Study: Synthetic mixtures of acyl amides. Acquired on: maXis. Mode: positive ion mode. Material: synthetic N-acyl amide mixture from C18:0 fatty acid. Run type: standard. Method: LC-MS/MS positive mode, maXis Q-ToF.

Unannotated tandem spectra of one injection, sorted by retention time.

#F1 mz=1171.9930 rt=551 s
intense (50-100%): 404.3141
moderate (15-50%): 405.3175, 406.3239
faint (0-15%): 407.3292

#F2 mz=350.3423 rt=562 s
intense (50-100%): 350.3433
moderate (15-50%): 88.1125
faint (0-15%): 109.0991, 133.0995, 156.1379, 163.0724, 170.1530, 184.1675, 198.1839, 212.2079, 224.2047, 226.2160, 254.2489, 268.2610, 280.2664, 293.1381, 295.1510

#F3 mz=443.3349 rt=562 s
intense (50-100%): 443.3355
faint (0-15%): 95.0865, 97.0644, 121.1038, 123.0408, 137.0555, 149.0553, 159.0753, 160.0771, 177.0940, 179.0678, 191.1040, 197.0777, 198.0838, 209.0776, 237.1147, 237.1495, 239.0927, 252.1268, 255.1203, 441.3164, 441.3747

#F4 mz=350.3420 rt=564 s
intense (50-100%): 350.3431
faint (0-15%): 95.0588, 99.0428, 107.0838, 109.1020, 123.0425, 193.0826, 194.1030, 198.1874, 209.0770, 223.0978, 226.2137, 238.1183, 249.1432, 251.1199, 254.2507, 263.1614, 265.1441, 280.2619, 282.2844, 289.1419, 291.1203, 291.1553, 293.1400

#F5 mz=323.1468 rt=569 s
intense (50-100%): 256.2636, 323.1508
moderate (15-50%): 88.0749

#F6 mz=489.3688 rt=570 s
intense (50-100%): 487.3616
moderate (15-50%): 102.0549, 136.0761, 146.0590, 174.0550
faint (0-15%): 94.0637, 113.0237, 118.0648, 120.0452, 123.0417, 123.0787, 132.0415, 147.0611, 163.0847, 164.0709, 175.0552, 181.0811, 191.0791, 197.0839, 206.0823, 209.0795, 223.1035, 284.2931, 285.2946, 431.3445, 489.3686

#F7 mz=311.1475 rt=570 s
intense (50-100%): 181.0831, 251.1228, 309.1339, 311.1459
moderate (15-50%): 195.1023, 253.1506, 309.1722

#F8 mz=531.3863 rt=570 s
intense (50-100%): 531.3878
faint (0-15%): 123.0411, 151.0737, 176.0514, 181.0847, 193.0854, 195.0615, 197.0763, 211.0931, 265.1021, 267.1284, 271.1139, 293.1344, 303.1881, 341.1619, 461.3251, 528.3964, 529.2628, 529.4253

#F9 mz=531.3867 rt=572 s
intense (50-100%): 531.3871
faint (0-15%): 123.0419, 130.0603, 132.0111, 132.0798, 137.0592, 138.0688, 146.0272, 153.0525, 164.0817, 174.0379, 176.0529, 177.0512, 179.0704, 181.0830, 183.0615, 193.0829, 195.0983, 197.0768, 209.0761, 221.1131, 228.0489, 239.0912, 263.0884, 267.1183, 271.1149, 311.1495, 339.1756, 354.3018, 386.2762, 473.3927, 529.2618, 529.3545, 529.4203, 529.4824

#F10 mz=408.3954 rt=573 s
intense (50-100%): 324.3267
moderate (15-50%): 125.1063, 325.3276
faint (0-15%): 86.0937, 97.0753, 109.0990, 121.0618, 123.0438, 124.0419, 163.0761, 165.0519, 179.0624, 179.0992, 193.0847, 223.0918, 237.1100, 251.1239, 279.1559, 293.1399, 295.1166, 319.1606, 319.2357, 326.3335, 351.1814, 353.3558, 354.3582, 408.3967

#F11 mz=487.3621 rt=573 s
intense (50-100%): 487.3610
moderate (15-50%): 204.1016
faint (0-15%): 123.0400, 137.0605, 159.0926, 181.0854, 193.0867, 195.0977, 197.0842, 205.1045, 209.0779, 211.0983, 221.1287, 222.1315, 267.1211, 295.1568, 485.3417

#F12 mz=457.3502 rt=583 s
intense (50-100%): 457.3495
moderate (15-50%): 454.3248
faint (0-15%): 121.0617, 123.0403, 137.0580, 144.0792, 149.0923, 165.0507, 179.0681, 181.0842, 183.0577, 195.0992, 197.0771, 209.0782, 221.1124, 235.0472, 253.0987, 255.1211, 267.1190, 295.1502, 325.1610, 455.2210, 455.3321, 455.3771

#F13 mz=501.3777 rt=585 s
intense (50-100%): 501.3775
moderate (15-50%): 218.1183
faint (0-15%): 123.0438, 135.0374, 137.0569, 139.0723, 153.0554, 165.0543, 177.0870, 179.0681, 181.0814, 193.0843, 195.1010, 197.0789, 207.0987, 209.0826, 219.1203, 221.1166, 223.0953, 235.1464, 236.0782, 237.1100, 251.1359, 253.1041, 255.1181, 265.1053, 283.1148, 311.1507, 403.2459, 417.3280

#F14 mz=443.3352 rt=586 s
intense (50-100%): 443.3350
faint (0-15%): 120.0807, 123.0397, 144.0811, 159.0773, 165.0881, 167.0337, 177.0945, 179.0685, 181.0831, 183.0626, 191.0673, 193.0845, 197.0813, 223.0929, 251.1287, 253.1074, 261.1336, 295.1536, 311.1528, 441.2486, 441.3802

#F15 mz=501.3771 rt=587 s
intense (50-100%): 501.3754
faint (0-15%): 97.0638, 123.0416, 123.0771, 177.0878, 179.0673, 181.0840, 183.0620, 226.1166, 251.1307, 267.1259, 272.1201, 285.1285, 295.1537, 311.1520, 311.1790, 431.2461, 499.2518, 499.3665

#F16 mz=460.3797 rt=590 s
intense (50-100%): 457.3503
moderate (15-50%): 120.0806, 458.3549
faint (0-15%): 123.0399, 123.1161, 138.0611, 139.0721, 166.0853, 179.0673, 183.0635, 197.0756, 211.0964, 235.0489, 239.0928, 255.1173, 261.1336, 293.1370, 405.1907

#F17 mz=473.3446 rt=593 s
intense (50-100%): 473.3467
moderate (15-50%): 188.0708
faint (0-15%): 97.0655, 118.0644, 123.0423, 123.0791, 137.0563, 146.0601, 159.0922, 181.0830, 189.0761, 193.0817, 195.1030, 197.0773, 209.0778, 225.0777, 237.1120, 309.1326, 389.2282, 471.2182, 471.3226, 471.3539

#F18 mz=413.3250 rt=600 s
intense (50-100%): 413.3253
faint (0-15%): 109.1025, 121.0688, 123.0411, 165.0526, 179.1060, 181.0859, 183.0639, 195.0975, 197.0828, 209.0755, 223.0956, 251.0859, 255.1176, 267.1208, 411.1923

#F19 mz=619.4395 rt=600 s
intense (50-100%): 619.4406
moderate (15-50%): 540.0084
faint (0-15%): 123.0429, 123.1204, 193.0834, 209.0776, 211.0894, 237.1076, 249.1121, 251.0907, 263.1320, 271.1110, 277.1408, 285.1319, 311.1508, 313.1830, 323.1494, 331.9541, 333.2087, 351.1759, 351.9621, 379.1762, 393.9706, 411.9778, 415.9817, 455.9866, 475.9928, 477.9889, 541.0007, 558.0209, 616.5029, 617.3444, 617.4330, 617.4761, 617.5142

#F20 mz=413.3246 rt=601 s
intense (50-100%): 413.3236
faint (0-15%): 113.0587, 123.0413, 133.0278, 137.0551, 179.1046, 181.0841, 183.0659, 193.0817, 197.0784, 207.0958, 209.0784, 223.0924, 237.1100, 239.0879, 251.0887, 281.0981, 293.1718, 411.1973, 411.2319

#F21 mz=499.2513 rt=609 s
intense (50-100%): 123.0421, 181.0820, 237.1090, 497.3833
moderate (15-50%): 137.0561, 178.0580, 193.0830, 195.0986, 197.0793, 209.0761, 219.1374, 235.1288, 251.1230, 253.1014, 267.1212, 271.1194, 283.1154, 293.1389, 305.1571, 311.1493, 369.1850, 497.2722
faint (0-15%): 123.0787, 138.0663, 151.0745, 177.0893, 183.0617, 191.1042, 221.1151, 251.0922, 265.1054, 295.1592

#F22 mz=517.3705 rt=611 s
intense (50-100%): 517.3721
moderate (15-50%): 515.4433
faint (0-15%): 123.0408, 137.0581, 165.0512, 181.0766, 183.0604, 193.0846, 197.0802, 239.0876, 255.1178, 267.1177, 291.1168, 311.1487, 457.4042, 514.2988, 515.2621, 515.3530

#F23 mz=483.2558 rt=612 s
intense (50-100%): 123.0416, 181.0835
moderate (15-50%): 121.0627, 137.0584, 164.0774, 177.0891, 179.0691, 183.0602, 193.0842, 195.0992, 197.0780, 209.0802, 221.1188, 223.0947, 235.1309, 237.1094, 239.0895, 277.1411, 279.1580, 293.1356, 295.1564, 307.1516, 339.1471, 351.1801, 353.1550, 393.2271, 480.2604, 481.2674, 483.2590
faint (0-15%): 151.0720, 165.0477, 196.1030, 249.1493, 251.0932, 267.1228, 426.2948

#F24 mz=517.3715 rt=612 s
intense (50-100%): 517.3713
faint (0-15%): 123.0431, 137.0554, 163.0736, 193.0836, 195.1001, 197.0779, 209.0762, 211.0929, 221.1163, 223.0938, 238.1136, 239.0882, 251.1636, 255.1192, 291.1564, 293.1354, 349.1903, 377.2402, 389.2890, 461.3296, 515.3259, 515.3612, 515.4424

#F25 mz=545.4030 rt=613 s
intense (50-100%): 545.4028
faint (0-15%): 123.0433, 137.0564, 165.0901, 181.0854, 195.0969, 197.0770, 209.0806, 211.0959, 221.1156, 223.0897, 237.1067, 239.0869, 249.1167, 253.1040, 267.1147, 271.1156, 295.1130, 295.1476, 363.1701, 485.3871, 487.3851, 488.3815, 488.4233, 542.4016, 542.4374, 543.3984, 543.4402

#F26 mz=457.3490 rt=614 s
intense (50-100%): 457.3493
faint (0-15%): 123.0415, 124.0452, 137.0569, 179.0656, 179.1051, 181.0849, 195.1003, 197.0795, 203.0273, 207.0986, 209.0784, 221.1118, 237.1058, 239.0933, 251.0887, 255.1235, 261.1288, 267.1265, 271.1136, 295.1508, 325.1706, 455.2298, 455.2626, 455.3367

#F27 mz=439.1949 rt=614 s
intense (50-100%): 123.0414, 209.0779, 237.1102
moderate (15-50%): 121.0603, 123.0791, 137.0615, 163.0737, 165.0522, 169.0454, 177.0899, 179.0687, 179.1041, 181.0862, 191.0677, 193.0846, 195.0996, 197.0764, 207.0992, 221.1133, 223.0943, 235.0924, 235.1268, 251.0903, 251.1273, 265.1411, 267.1172, 279.1223, 295.1457, 309.1369, 325.1228, 349.1945, 379.1740, 379.2080, 381.1862, 437.2253, 437.2431

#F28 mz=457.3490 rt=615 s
intense (50-100%): 457.3508
faint (0-15%): 123.0404, 123.0792, 137.0569, 139.0734, 165.0513, 179.0692, 181.0816, 183.0616, 193.0870, 197.0821, 197.1157, 207.0977, 209.0771, 221.1166, 223.0935, 251.1308, 253.1014, 253.1419, 255.1241, 267.1220, 281.1301, 295.1505, 311.1483, 323.1440, 325.1634, 455.2216, 455.3354

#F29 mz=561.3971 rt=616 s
intense (50-100%): 561.3967
moderate (15-50%): 559.4700
faint (0-15%): 123.0413, 163.0766, 164.0807, 177.0880, 179.0639, 181.0821, 183.0590, 191.0662, 193.0818, 195.0982, 197.0780, 209.0757, 211.0912, 223.0910, 239.1243, 249.1116, 251.1264, 253.1402, 283.1176, 295.1524, 313.1573, 319.2195, 321.1652, 501.3564, 559.3292, 559.3891

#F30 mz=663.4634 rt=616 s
intense (50-100%): 663.4655
faint (0-15%): 123.0390, 124.0831, 137.0549, 151.0721, 153.0518, 181.0795, 193.0842, 195.0979, 209.0807, 211.0952, 233.1122, 235.1307, 237.1094, 251.1297, 253.1045, 255.1245, 265.1059, 267.1187, 279.1211, 283.1184, 307.1469, 322.1323, 323.1499, 335.1511, 339.1437, 350.2072, 351.1353, 377.1931, 397.1800, 551.3236, 660.5474, 661.3516, 661.4379, 661.4926, 661.5221

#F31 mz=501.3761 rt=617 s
intense (50-100%): 501.3764
faint (0-15%): 121.0610, 123.0392, 125.0219, 137.0573, 139.0731, 151.0743, 163.0752, 165.0521, 179.0680, 181.0841, 183.0648, 184.8887, 193.0846, 197.0774, 209.0795, 211.0944, 237.1076, 251.1249, 253.1034, 255.1219, 267.1220, 295.1498, 297.1270, 309.1673, 311.1461, 369.1792, 426.2159, 445.3723, 498.4196, 499.2958, 499.3714

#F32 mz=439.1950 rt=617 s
intense (50-100%): 121.0628, 123.0389, 181.0830, 193.0848, 237.1081, 437.2159
moderate (15-50%): 116.0718, 135.0446, 137.0560, 150.0655, 163.0722, 177.0911, 179.0687, 179.1029, 191.0650, 195.1028, 205.0857, 207.1006, 209.0777, 211.0934, 223.0917, 225.0703, 249.1052, 251.0891, 251.1238, 255.1183, 265.1395, 267.1261, 279.1245, 295.1559, 309.1306, 323.1462, 379.1716

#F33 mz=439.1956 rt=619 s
intense (50-100%): 123.0412, 237.1107, 267.1209
moderate (15-50%): 116.0710, 121.0621, 132.9898, 137.0585, 163.0733, 169.0462, 178.0950, 179.0659, 181.0855, 191.0650, 193.0832, 195.0659, 195.0981, 197.0807, 209.0791, 221.0801, 221.1145, 223.0913, 237.1480, 251.0887, 253.1071, 265.1064, 279.1176, 307.1535, 309.1678, 323.1422, 325.1540, 335.1757, 349.1895, 351.1801, 369.1577, 437.2372, 439.1910

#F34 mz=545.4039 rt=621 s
intense (50-100%): 545.4011
faint (0-15%): 123.0422, 123.0752, 137.0558, 164.0779, 165.0927, 179.0647, 181.0852, 183.0661, 193.0897, 195.0976, 207.0984, 209.0766, 223.0959, 225.1068, 237.1123, 239.0889, 251.1225, 253.1464, 255.1230, 261.1067, 267.1192, 269.1413, 271.1125, 283.1128, 295.1584, 297.1385, 311.1507, 433.3612, 487.3365, 487.4117, 542.3195, 543.2900, 543.3895, 543.4336, 543.4697

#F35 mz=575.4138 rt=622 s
intense (50-100%): 575.4128
faint (0-15%): 123.0392, 123.0814, 137.0578, 137.0954, 153.0515, 179.0688, 181.0820, 193.0863, 195.1000, 197.0775, 209.0788, 211.0950, 223.0922, 235.1327, 237.1122, 251.1217, 253.1015, 255.1234, 261.1055, 269.1323, 293.1730, 295.1459, 321.1676, 325.1647, 329.1539, 349.2009, 361.2737, 385.1907, 389.2327, 463.2216, 477.3138, 572.4652, 573.2981, 573.3970, 573.4817

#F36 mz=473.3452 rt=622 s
intense (50-100%): 473.3456
faint (0-15%): 123.0406, 124.0409, 137.0567, 139.0692, 159.0958, 181.0830, 188.0732, 193.0829, 197.0773, 209.0781, 237.1118, 269.1339, 271.1156, 283.1100, 305.1534, 325.1316, 345.1526, 417.3031, 471.2198, 471.3361

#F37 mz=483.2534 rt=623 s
intense (50-100%): 123.0430, 237.1108
moderate (15-50%): 121.0627, 133.0833, 137.0567, 164.0778, 165.0542, 179.0655, 179.1046, 181.0850, 193.0867, 195.0977, 196.1032, 197.0769, 207.0969, 209.0803, 221.1177, 223.0914, 235.1297, 251.0886, 251.1233, 255.1196, 265.1030, 293.1312, 337.1631, 351.1740, 353.2005, 409.2235, 481.2730
faint (0-15%): 177.0896, 253.1423, 293.1737, 407.2052, 409.1858

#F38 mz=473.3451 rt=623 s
intense (50-100%): 473.3435
faint (0-15%): 123.0421, 137.0584, 159.0905, 181.0843, 188.0713, 197.0779, 207.1032, 211.0958, 237.1083, 283.1159, 305.1602, 335.2169, 416.2440, 471.2994, 471.3307

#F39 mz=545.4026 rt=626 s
intense (50-100%): 545.4014
faint (0-15%): 123.0417, 123.0801, 163.0716, 164.0768, 179.0675, 181.0835, 195.1004, 197.0802, 209.0758, 221.1161, 237.1112, 251.1214, 253.1415, 255.1217, 267.1216, 283.1154, 305.1348, 325.1551, 487.3347, 487.4293, 543.2316, 543.3060, 543.3781, 543.4384

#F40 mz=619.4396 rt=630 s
intense (50-100%): 619.4399
faint (0-15%): 113.0573, 123.0423, 137.0569, 181.0817, 183.1002, 193.0819, 197.0761, 208.1051, 209.0781, 251.1235, 253.1033, 263.1249, 275.1644, 279.1578, 293.1370, 319.1952, 323.1498, 329.1559, 343.1761, 367.2223, 389.2782, 455.9846, 456.9811, 540.0052, 558.0184, 616.3983, 616.4882, 616.5289, 617.3224, 617.4261, 617.5427
